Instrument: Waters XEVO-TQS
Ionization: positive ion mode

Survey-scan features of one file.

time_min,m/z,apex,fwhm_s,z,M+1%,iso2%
0.93,279.330,2.2e6,47,-,-,-
0.93,128.918,2.1e6,24,-,-,-
0.93,159.321,2.1e6,75,-,-,-
0.93,218.333,2.0e6,29,-,-,-
0.93,178.010,1.8e6,24,-,-,-
0.93,138.519,1.7e6,10,-,-,-
0.93,268.578,1.5e6,16,-,-,-
0.93,194.012,1.5e6,20,-,-,-
0.97,268.706,2.5e6,18,-,-,-
0.97,190.811,2.1e6,22,-,-,-
0.97,336.487,1.8e6,47,-,-,-
0.97,163.161,1.6e6,33,-,-,-
1.00,174.490,2.2e6,27,-,-,-
1.00,131.607,2.0e6,29,-,-,-
1.00,132.119,2.0e6,16,-,-,-
1.00,120.726,1.8e6,31,-,-,-
1.00,138.647,1.5e6,10,-,-,-
1.00,162.521,1.2e6,22,-,-,-
1.04,139.031,1.7e6,29,-,-,-
1.04,74.834,1.6e6,12,-,-,-
1.04,195.228,1.6e6,22,-,-,-
1.07,336.551,1.9e6,18,-,-,-
1.07,170.714,1.8e6,10,-,-,-
1.07,200.220,1.6e6,14,-,-,-
1.07,179.738,1.3e6,16,-,-,-
1.10,163.033,2.7e6,55,-,-,-
1.10,174.234,2.6e6,12,-,-,-
1.10,336.871,2.2e6,10,-,-,-
1.10,87.827,1.8e6,12,-,-,-
1.10,219.486,1.8e6,22,-,-,-
1.10,162.649,1.8e6,22,-,-,-
1.10,175.066,1.7e6,18,-,-,-
1.10,129.238,1.4e6,16,-,-,-
1.10,174.554,1.4e6,27,-,-,-
1.10,219.806,1.3e6,20,-,-,-
1.10,189.403,1.2e6,10,-,-,-
1.14,116.309,2.0e6,41,-,-,-
1.14,138.967,1.9e6,16,-,-,-
1.14,130.582,1.6e6,16,-,-,-
1.14,175.130,1.6e6,20,-,-,-
1.14,177.818,1.4e6,12,-,-,-
1.17,118.165,2.3e6,12,-,-,-
1.17,178.138,2.2e6,27,-,-,-
1.17,69.202,2.1e6,47,-,-,-
1.17,268.770,1.8e6,31,-,-,-
1.17,191.067,1.5e6,8,-,-,-
1.17,268.898,1.4e6,20,-,-,-
1.21,150.296,2.7e6,108,-,-,-
1.21,130.646,2.5e6,22,-,-,-
1.21,336.679,2.4e6,43,-,-,-
1.21,163.929,1.9e6,10,-,-,-
1.21,143.832,1.2e6,20,-,-,-
1.24,162.777,1.7e6,37,-,-,-
1.24,163.225,1.6e6,18,-,-,-
1.27,201.948,7.5e6,6,-,-,-
1.27,188.635,2.6e6,37,-,-,-
1.27,117.845,2.6e6,39,-,-,-
1.27,163.097,2.3e6,51,-,-,-
1.27,190.747,1.8e6,10,-,-,-
1.27,177.882,1.7e6,29,-,-,-
1.27,118.229,1.6e6,20,-,-,-
1.31,117.525,1.9e6,43,-,-,-
1.31,177.946,1.7e6,29,-,-,-
1.31,284.899,1.6e6,16,-,-,-
1.31,131.799,1.5e6,16,-,-,-
1.34,68.882,2.5e6,92,-,-,-
1.34,131.030,1.8e6,18,-,-,-
1.34,174.618,1.5e6,14,-,-,-
1.34,268.513,1.4e6,16,-,-,-
1.34,120.790,1.4e6,24,-,-,-
1.34,269.026,1.3e6,18,-,-,-
1.38,138.903,2.7e6,24,-,-,-
1.38,117.909,2.2e6,86,-,-,-
1.38,68.561,2.2e6,63,-,-,-
1.38,202.844,2.0e6,20,-,-,-
1.38,214.749,1.7e6,12,-,-,-
1.38,73.618,1.5e6,16,-,-,-
1.41,149.464,3.0e6,55,-,-,-
1.41,120.598,2.0e6,29,-,-,-
1.41,175.002,1.9e6,16,-,-,-
1.44,268.001,3.3e6,14,-,-,-
1.44,68.818,2.7e6,51,-,-,-
1.44,184.347,2.6e6,12,-,-,-
1.44,68.754,2.5e6,16,-,-,-
1.44,143.896,2.4e6,27,-,-,-
1.44,130.966,2.2e6,31,-,-,-
1.44,269.794,2.0e6,14,-,-,-
1.44,143.511,1.8e6,20,-,-,-
1.44,174.810,1.8e6,14,-,-,-
1.44,200.284,1.3e6,10,-,-,-
1.48,174.746,2.0e6,37,-,-,-
1.48,74.066,2.0e6,47,-,-,-
1.48,277.090,1.8e6,10,-,-,-
1.51,189.275,2.4e6,49,-,-,-
1.55,68.946,2.8e6,45,-,-,-
1.55,174.362,2.1e6,27,-,-,-
1.55,99.220,1.9e6,57,-,-,-
1.55,143.703,1.7e6,27,-,-,-
1.58,118.165,3.0e6,29,-,-,-
1.58,120.982,2.6e6,73,-,-,-
1.58,128.470,2.0e6,43,-,-,-
1.58,181.979,2.0e6,20,-,-,-
1.58,267.809,1.8e6,10,-,-,-
1.61,120.726,2.4e6,22,-,-,-
1.61,174.938,2.0e6,18,-,-,-
1.65,128.854,3.8e6,63,-,-,-
1.65,204.828,2.4e6,12,-,-,-
1.68,188.827,3.0e6,98,-,-,-
1.68,198.748,2.7e6,41,-,-,-
1.68,163.353,2.0e6,22,-,-,-
1.68,128.406,1.9e6,12,-,-,-
1.68,196.892,1.7e6,8,-,-,-
1.72,142.871,4.7e6,98,-,-,-
1.72,87.059,3.1e6,12,-,-,-
1.72,174.234,2.8e6,24,-,-,-
1.72,86.931,2.7e6,20,-,-,-
1.72,188.699,2.6e6,84,-,-,-
1.72,198.492,2.1e6,18,-,-,-
1.72,117.653,2.0e6,16,-,-,-
1.72,112.725,1.7e6,22,-,-,-
1.75,188.635,3.8e6,31,-,-,-
1.75,150.168,3.2e6,47,-,-,-
1.75,177.946,2.6e6,29,-,-,-
1.75,178.266,2.2e6,47,-,-,-
1.75,198.812,2.1e6,41,-,-,-
1.75,73.746,2.0e6,27,-,-,-
1.75,138.967,2.0e6,16,-,-,-
1.78,100.052,9.6e6,6,-,-,-
1.78,128.662,2.1e6,39,-,-,-
1.82,199.324,4.2e6,29,-,-,-
1.82,156.185,3.1e6,55,-,-,-
1.82,181.851,2.3e6,12,-,-,-
1.82,112.789,2.0e6,20,-,-,-
1.82,140.951,1.9e6,27,-,-,-
1.85,189.083,4.0e6,49,-,-,-
1.85,143.191,3.9e6,108,-,-,-
1.85,143.319,3.8e6,22,-,-,-
1.85,110.485,3.2e6,63,-,-,-
1.85,187.611,2.3e6,22,-,-,-
1.89,183.707,5.1e6,86,-,-,-
1.89,143.383,2.2e6,27,-,-,-
1.89,86.803,1.8e6,31,-,-,-
1.92,111.317,4.7e6,55,-,-,-
1.92,188.891,2.9e6,112,-,-,-
1.92,189.211,2.9e6,90,-,-,-
1.92,187.483,1.9e6,18,-,-,-
1.95,142.487,4.2e6,59,-,-,-
1.95,177.114,3.4e6,47,-,-,-
1.95,179.802,3.3e6,35,-,-,-
1.95,179.930,2.7e6,33,-,-,-
1.95,181.723,2.6e6,31,-,-,-
1.95,179.674,2.3e6,16,-,-,-
1.99,144.088,3.9e6,12,-,-,-
1.99,129.110,3.3e6,67,-,-,-
1.99,146.264,3.2e6,12,-,-,-
1.99,184.411,2.0e6,14,-,-,-
2.02,111.189,6.7e6,55,-,-,-
2.02,110.933,5.9e6,92,-,-,-
2.02,110.613,5.4e6,82,-,-,-
2.02,142.679,5.2e6,43,-,-,-
2.02,143.255,4.1e6,73,-,-,-
2.02,194.716,3.0e6,24,-,-,-
2.02,144.152,2.9e6,43,-,-,-
2.02,161.241,2.5e6,8,-,-,-
2.02,85.587,2.2e6,20,-,-,-
2.06,110.805,6.4e6,71,-,-,-
2.06,142.615,4.4e6,61,-,-,-
2.06,183.515,4.2e6,53,-,-,-
2.06,125.142,3.9e6,14,-,-,-
2.06,98.964,3.0e6,10,-,-,-
2.06,112.853,2.8e6,27,-,-,-
2.06,98.132,2.5e6,20,-,-,-
2.06,121.110,2.4e6,22,-,-,-
2.06,189.403,2.4e6,33,-,-,-
2.06,188.571,2.0e6,45,-,-,-
2.09,183.899,7.1e6,53,-,-,-
2.09,173.402,6.5e6,173,-,-,-
2.09,110.997,5.8e6,63,-,-,-
2.09,110.741,5.5e6,80,-,-,-
2.09,142.999,5.3e6,65,-,-,-
2.09,142.935,4.9e6,98,-,-,-
2.09,143.063,4.6e6,96,-,-,-
2.09,128.918,2.9e6,51,-,-,-
2.09,143.703,2.6e6,27,-,-,-
2.09,178.138,2.6e6,18,-,-,-
2.09,180.122,2.5e6,43,-,-,-
2.12,172.890,1.1e7,94,-,-,-
2.12,172.634,8.1e6,86,-,-,-
2.12,111.125,6.6e6,45,-,-,-
2.12,129.238,3.0e6,45,-,-,-
2.12,187.547,2.6e6,39,-,-,-
2.16,173.082,1.0e7,116,-,-,-
2.16,127.702,6.1e6,190,-,-,-
2.16,110.869,6.0e6,59,-,-,-
2.16,269.410,3.6e6,37,-,-,-
2.16,179.738,3.0e6,20,-,-,-
2.19,172.570,7.0e6,171,-,-,-
2.19,183.835,5.8e6,59,-,-,-
2.19,184.283,5.5e6,47,-,-,-
2.19,110.549,4.3e6,61,-,-,-
